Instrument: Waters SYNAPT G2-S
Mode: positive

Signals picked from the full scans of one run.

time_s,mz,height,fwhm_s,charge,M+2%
1211,774.595,4.7e2,24,-,-
1211,517.349,4.4e2,20,-,-
1211,351.140,3.8e2,24,-,-
1215,259.284,8.7e2,37,-,-
1215,322.714,7.9e2,222,-,-
1215,318.719,7.8e2,242,-,-
1215,708.134,7.3e2,135,-,-
1215,244.787,5.5e2,230,-,-
1215,437.312,5.4e2,81,-,-
1215,400.985,4.8e2,49,-,-
1215,473.324,4.6e2,54,-,-
1215,137.107,3.9e2,37,-,-
1220,836.249,1.8e3,17,-,-
1220,144.103,7.7e2,32,-,-
1220,503.300,6.5e2,41,-,-
1220,763.206,6.5e2,32,1,-
1220,516.541,6.2e2,176,-,-
1220,527.244,6.1e2,53,-,-
1220,241.268,5.3e2,25,-,-
1220,564.362,4.5e2,42,-,-
1223,577.368,9.7e2,135,-,-
1223,668.608,9.0e2,61,-,-
1223,705.496,6.5e2,83,-,-
1223,665.422,6.3e2,152,-,-
1223,252.207,5.7e2,50,-,-
1223,332.213,5.7e2,29,-,-
1223,815.629,4.8e2,41,-,-
1223,577.126,4.0e2,20,-,-
1223,329.191,3.5e2,29,-,-
1228,845.702,9.8e2,32,-,-
1228,129.103,7.9e2,107,-,-
1228,547.328,5.7e2,53,-,-
1228,119.088,5.5e2,41,-,-
1228,740.462,5.4e2,132,-,-
1228,220.170,4.9e2,54,-,-
1228,709.130,4.8e2,46,-,-
1228,184.170,4.3e2,37,-,-
1232,663.454,3.5e3,29,-,-
1232,788.606,7.8e2,74,-,-
1232,405.223,7.3e2,32,-,-
1232,567.328,6.2e2,112,-,-
1232,603.527,6.1e2,25,-,-
1232,233.163,5.8e2,29,-,-
1232,842.668,4.4e2,29,-,-
1232,271.152,3.7e2,29,-,-
1232,299.161,3.2e2,20,-,-
1236,836.237,2.2e3,46,-,-
1236,415.038,1.3e3,46,-,-
1236,170.129,1.3e3,32,-,-
1236,614.184,1.3e3,58,-,-
1236,318.279,7.1e2,140,-,-
1236,605.401,6.7e2,49,-,-
1236,432.278,6.1e2,78,-,-
1236,818.664,5.9e2,53,-,-
1236,759.566,5.4e2,54,-,-
1236,815.616,5.3e2,41,-,-
1236,479.276,5.3e2,137,-,-
1236,633.112,5.2e2,41,-,-
1236,717.515,5.2e2,53,-,-
1236,644.493,4.7e2,49,-,-
1236,748.546,4.4e2,29,-,-
1236,244.790,4.2e2,46,-,-
1240,104.108,1.7e3,73,-,-
1240,705.140,1.3e3,57,-,-
1240,585.293,9.1e2,73,-,-
1240,170.138,8.3e2,244,-,-
1240,362.368,7.7e2,49,-,-
1240,632.113,6.6e2,181,-,-
1240,260.761,5.5e2,144,-,-
1240,503.338,5.4e2,44,-,-
1240,207.187,4.8e2,29,-,-
1240,835.592,4.7e2,29,-,-
1240,342.016,4.5e2,37,-,-
1240,661.464,4.2e2,74,-,-
1240,681.487,4.0e2,37,-,-
1243,522.591,1.1e3,32,-,-
1243,621.391,9.1e2,164,-,-
1243,816.642,8.3e2,41,-,-
1243,136.062,6.9e2,124,-,-
1243,307.046,6.8e2,25,-,-
1243,547.358,6.2e2,128,-,-
1243,792.680,5.7e2,32,-,-
1243,693.440,4.5e2,54,-,-
1243,652.415,4.1e2,29,-,-
1243,270.314,3.8e2,41,-,-
1243,687.429,3.7e2,24,-,-
1248,817.658,1.3e3,115,-,-
1248,831.671,9.1e2,32,-,-
1248,761.383,7.5e2,54,-,-
1248,307.198,7.1e2,22,-,-
1248,732.542,6.3e2,58,-,-
1248,410.190,5.6e2,32,-,-
1248,459.276,5.5e2,25,-,-
1248,719.524,4.7e2,37,-,-
1248,250.192,4.6e2,37,-,-
1248,699.409,4.0e2,49,-,-
1248,416.372,3.1e2,46,-,-
1252,252.171,7.9e2,95,-,-
1252,523.302,7.4e2,144,-,-
1252,731.126,5.3e2,107,-,-
1252,328.210,5.3e2,46,-,-
1252,679.441,5.2e2,57,-,-
1252,655.382,5.0e2,86,-,-
1252,814.641,4.9e2,78,-,-
1257,541.261,1.4e3,95,-,-
1257,673.339,9.2e2,131,-,-
1257,561.376,8.3e2,66,-,-
1257,717.368,7.3e2,78,-,-
1257,175.145,5.2e2,71,-,-
1257,366.164,5.0e2,29,-,-
1257,495.599,4.2e2,58,-,-
1257,287.780,3.9e2,66,-,-
1257,264.756,3.5e2,73,-,-
1260,262.759,6.8e2,115,-,-
1260,461.193,5.0e2,24,-,-
1260,540.450,4.5e2,79,-,-
1265,761.210,3.0e3,17,-,-
1265,665.425,8.2e2,32,-,-
1265,371.327,7.9e2,78,-,-
1265,539.164,6.8e2,100,-,-
1265,693.460,6.8e2,54,-,-
1269,409.281,1.2e3,37,-,-
1269,750.559,1.1e3,91,-,-
1269,611.355,7.0e2,54,-,-
1269,658.509,6.7e2,177,-,-
1269,179.036,5.3e2,107,-,-
1269,454.210,5.2e2,58,-,-
1269,635.411,5.1e2,66,-,-
1269,188.129,5.0e2,37,-,-
1269,262.757,5.0e2,53,-,-
1269,162.900,4.8e2,78,-,-
1269,746.555,4.7e2,37,-,-
1272,503.331,6.8e2,69,-,-
1272,805.415,6.8e2,202,-,-
1272,193.170,5.3e2,73,-,-
1277,289.143,1.0e3,37,-,-
1277,541.267,9.4e2,20,-,-
1277,649.427,8.0e2,127,-,-
1277,266.197,6.1e2,185,-,-
1277,705.487,5.6e2,49,-,-
1277,128.119,5.4e2,66,-,-
1277,367.154,5.4e2,110,-,-
1277,517.353,5.0e2,37,-,-
1277,848.767,4.7e2,49,-,-
1277,389.399,4.6e2,32,-,-
1277,644.493,4.0e2,20,-,-
1277,509.427,3.7e2,41,-,-
1281,762.223,1.8e3,32,-,-
1281,489.318,9.5e2,147,-,-
1281,307.203,6.0e2,44,-,-
1281,533.337,5.4e2,29,-,-
1281,331.153,5.2e2,25,-,-
1281,342.019,4.8e2,20,-,-
1281,672.521,4.5e2,29,-,-
1285,761.392,8.0e2,107,-,-
1285,789.608,6.2e2,91,-,-
1285,812.605,5.8e2,46,-,-
1285,318.280,5.2e2,37,-,-
1285,818.681,4.8e2,42,-,-
1285,281.099,4.6e2,115,-,-
1285,586.293,4.4e2,54,-,-
1289,734.536,7.7e2,152,-,-
1289,839.623,6.6e2,46,-,-
1289,523.473,5.9e2,74,-,-
1289,804.654,5.9e2,108,-,-
1289,731.529,5.0e2,78,-,-
1289,842.658,4.4e2,29,-,-
1289,677.465,3.9e2,34,-,-
1294,731.125,1.0e3,73,-,-
1294,338.687,6.4e2,127,-,-
1294,479.273,5.2e2,37,-,-
1294,849.436,5.1e2,49,-,-
1294,379.193,5.0e2,29,-,-
1294,707.467,4.9e2,29,-,-
1297,621.396,9.4e2,53,-,-
1297,843.665,8.3e2,112,-,-
1297,787.590,8.0e2,20,-,-
1297,633.111,5.3e2,29,-,-
1297,227.200,4.4e2,95,-,-
1297,110.072,4.2e2,36,-,-
1297,763.548,3.9e2,29,-,-
1301,844.691,1.0e3,86,-,-
1301,371.103,5.7e2,37,-,-
1301,828.656,5.1e2,37,-,-
1301,621.407,5.0e2,37,-,-
1301,552.504,4.6e2,58,-,-
1301,165.138,4.1e2,62,-,-
1301,399.355,4.0e2,66,-,-
1306,816.643,1.1e3,37,-,-
1306,577.375,8.9e2,53,-,-
1306,341.352,8.2e2,173,-,-
1306,498.238,5.9e2,24,-,-
1306,815.607,4.2e2,54,-,-
1309,473.324,6.5e2,37,-,-
1309,760.573,6.3e2,115,-,-
1309,709.443,6.2e2,140,-,-
1309,786.586,5.9e2,44,-,-
1309,365.278,5.8e2,17,-,-
1309,847.703,5.8e2,66,-,-
1309,703.419,5.5e2,120,-,-
1309,737.484,4.5e2,53,-,-
1314,439.194,9.8e2,201,-,-
1314,280.190,6.8e2,193,-,-
1314,144.928,5.0e2,157,-,-
1318,773.593,8.2e2,78,-,-
1318,207.185,5.8e2,83,-,-
1318,732.138,5.3e2,54,-,-
1318,827.639,5.1e2,54,-,-
1318,335.341,5.0e2,53,-,-
1318,246.129,4.9e2,37,-,-
1318,669.627,4.6e2,44,-,-
1318,324.201,3.6e2,46,-,-
1318,383.249,3.5e2,32,-,-
1323,374.341,1.0e3,357,-,-
1323,320.715,8.3e2,46,-,-
1323,814.634,7.6e2,73,-,-
1323,393.208,7.0e2,254,-,-
1323,665.460,6.8e2,29,-,-
1323,567.322,6.4e2,62,-,-
1323,290.207,6.3e2,132,-,-
1323,747.550,5.8e2,25,-,-
1323,717.360,5.7e2,29,-,-
1323,749.523,5.5e2,103,-,-
1323,158.013,5.3e2,70,-,-
1323,630.316,5.2e2,32,-,-
1323,693.458,5.1e2,34,-,-
1326,331.208,1.8e3,70,-,-
1326,762.230,7.3e2,41,3,-
1326,570.595,6.4e2,119,-,-
1326,591.391,6.1e2,95,-,-
1326,239.149,4.7e2,66,-,-
1326,703.408,4.5e2,81,-,-
1330,621.387,7.7e2,42,-,-
1330,839.615,6.3e2,66,-,-
1330,605.392,6.1e2,103,-,-
1330,577.517,5.7e2,164,-,-
1330,325.211,5.6e2,29,-,-
1330,287.125,5.1e2,54,-,-
1330,144.102,4.9e2,50,-,-
1330,605.410,3.9e2,37,-,-
1335,843.678,1.9e3,98,-,-
1335,845.678,1.1e3,74,-,-
1335,509.364,8.3e2,37,-,-
1335,811.586,8.0e2,58,-,-
1335,252.171,7.1e2,110,-,-
1335,760.589,6.0e2,49,-,-
1335,340.395,5.9e2,49,-,-
1335,732.543,5.6e2,82,-,-
1335,564.358,5.5e2,58,-,-
1335,119.089,5.3e2,44,-,-
1335,790.601,5.3e2,86,-,-
1338,761.398,6.3e2,24,-,-
1338,794.720,6.0e2,112,-,-
1338,705.505,5.7e2,91,-,-
1338,402.409,5.6e2,49,-,-
1338,848.770,4.8e2,42,-,-
1338,734.520,4.2e2,49,-,-
1343,722.519,2.1e3,46,-,-
1343,841.675,9.7e2,79,-,-
1343,489.323,9.6e2,20,-,-
1343,761.386,7.8e2,61,-,-
1343,357.070,6.8e2,46,-,-
1343,788.620,6.5e2,34,-,-
1343,405.223,6.3e2,90,-,-
1343,135.121,5.9e2,141,-,-
1343,411.183,5.3e2,90,-,-
1343,103.956,5.0e2,86,-,-
1343,547.353,4.9e2,58,-,-
1343,751.567,4.4e2,32,-,-
1343,441.295,4.2e2,37,-,-
1343,175.145,4.2e2,46,-,-
1347,803.646,1.3e3,54,-,-
1347,298.347,7.9e2,74,-,-
1347,517.343,7.4e2,112,-,-
1347,307.200,7.3e2,181,-,-
1347,331.203,7.3e2,32,-,-
1347,733.545,6.1e2,29,-,-
1347,206.117,6.1e2,210,-,-
1347,833.690,6.0e2,74,-,-
1347,251.047,5.8e2,49,-,-
1347,829.648,5.7e2,32,-,-
1347,407.335,5.5e2,54,-,-
1347,287.780,5.2e2,61,-,-
1347,763.564,4.9e2,46,-,-
1347,832.641,4.0e2,25,-,-
1347,723.459,3.8e2,32,-,-
1351,142.035,1.7e3,132,-,-
1351,817.678,1.1e3,74,-,-
1351,709.448,7.9e2,95,-,-
1351,801.627,7.9e2,53,1,-
1351,685.437,7.2e2,329,-,-
1351,677.463,6.6e2,58,-,-
1351,759.559,6.3e2,41,-,-
1351,345.167,6.3e2,74,-,-
1351,747.560,5.7e2,29,-,-
1351,331.151,5.6e2,78,-,-
1355,164.128,1.6e3,139,-,-
1355,640.585,1.0e3,188,-,-
1355,717.363,7.3e2,95,-,-
1355,720.516,6.9e2,61,-,-
1355,719.522,6.8e2,102,-,-
1355,731.532,6.7e2,90,-,-
1355,520.333,6.6e2,193,-,-
1355,241.236,6.3e2,95,-,-
1355,814.644,5.7e2,20,-,-
1355,811.610,5.4e2,20,-,-
1355,294.930,4.6e2,32,-,-
1355,416.035,4.4e2,42,-,-
1355,706.503,4.2e2,62,-,-
1355,116.892,3.7e2,24,-,-
1359,693.179,6.1e2,66,-,-
1359,322.715,5.8e2,29,-,-
1359,476.304,5.5e2,90,-,-
1359,696.433,5.1e2,36,-,-
1359,383.249,5.0e2,37,-,-
1359,617.432,5.0e2,41,-,-
1359,437.234,4.8e2,100,-,-
1359,824.765,4.8e2,62,-,-
1359,537.489,4.7e2,29,-,-
1359,556.441,4.5e2,49,-,-
1359,443.220,4.0e2,20,-,-
1363,817.663,2.0e3,46,-,-
1363,723.520,1.0e3,46,-,-
1363,842.674,7.8e2,144,-,-
1363,357.240,6.2e2,127,-,-
1363,240.987,5.9e2,156,-,-
1363,278.953,5.3e2,49,-,-
1363,539.163,5.0e2,86,-,-
1363,262.178,5.0e2,164,-,-
1363,746.547,4.9e2,83,-,-
1363,708.137,4.9e2,41,-,-
1367,831.679,2.0e3,120,-,-
1367,389.251,6.2e2,37,-,-
1367,585.278,5.6e2,37,-,-
1367,415.251,5.6e2,90,-,-
1367,210.161,5.5e2,37,-,-
1367,348.185,3.7e2,34,-,-
1372,775.613,6.6e2,160,-,-
1372,468.581,5.4e2,53,-,-
1372,547.363,5.1e2,58,-,-
1372,699.410,4.6e2,83,-,-
1375,782.146,1.2e3,82,-,-
1375,752.225,1.1e3,29,-,-
1375,327.198,9.1e2,73,-,-
1375,395.167,8.9e2,197,-,-
1375,608.391,8.5e2,70,-,-
1375,430.088,7.2e2,136,-,-
1375,342.018,7.2e2,70,-,-
1375,277.192,6.5e2,71,-,-
1375,459.279,6.4e2,70,-,-
1375,811.596,5.4e2,24,-,-
1375,793.543,4.9e2,41,-,-
1375,470.580,4.8e2,29,-,-
1375,270.316,4.7e2,42,-,-
1375,820.735,4.6e2,32,-,-
1375,652.407,4.0e2,24,-,-
1375,354.284,3.8e2,24,-,-
1380,844.684,1.5e3,74,-,-
1380,523.301,8.0e2,169,-,-
1380,849.446,7.3e2,103,-,-
1380,787.622,7.1e2,46,-,-
1380,723.503,6.8e2,29,-,-
1380,283.174,6.7e2,173,-,-
1380,840.660,5.7e2,20,-,-
1380,287.124,5.7e2,44,-,-
1380,771.561,5.0e2,32,-,-
1380,452.607,4.6e2,49,-,-
1380,326.966,4.3e2,29,-,-
1384,523.473,6.0e2,41,-,-
1384,315.178,5.0e2,86,-,-
1384,297.217,4.8e2,115,-,-
1387,668.617,1.4e3,322,-,-
1387,832.674,9.5e2,41,-,-
1387,413.261,8.8e2,29,-,-
1387,349.330,6.9e2,115,-,-
1387,815.620,6.7e2,100,-,-
1387,158.013,6.1e2,37,-,-
1387,753.472,6.0e2,66,-,-
1387,182.174,5.9e2,75,-,-
1387,761.568,5.3e2,90,-,-
1387,751.575,4.6e2,41,-,-
1387,101.009,4.5e2,32,-,-
1392,701.415,2.0e3,29,-,-
1392,787.597,1.1e3,95,1,-
1392,489.316,1.1e3,168,-,-
1392,839.630,7.3e2,37,-,-
1392,505.105,6.1e2,32,-,-
1392,271.153,5.9e2,127,-,-
1392,407.337,5.4e2,58,-,-
1392,365.278,5.4e2,91,-,-
1392,224.131,5.3e2,42,-,-
1392,761.585,5.3e2,61,-,-
1392,365.133,4.5e2,20,-,-
1392,403.361,4.0e2,29,-,-
1396,789.623,8.4e2,148,-,-
1396,318.279,6.5e2,119,-,-
1396,811.582,5.6e2,24,-,-
1401,781.138,1.3e3,71,-,-
1401,706.510,6.4e2,46,-,-
1401,649.418,5.8e2,46,-,-
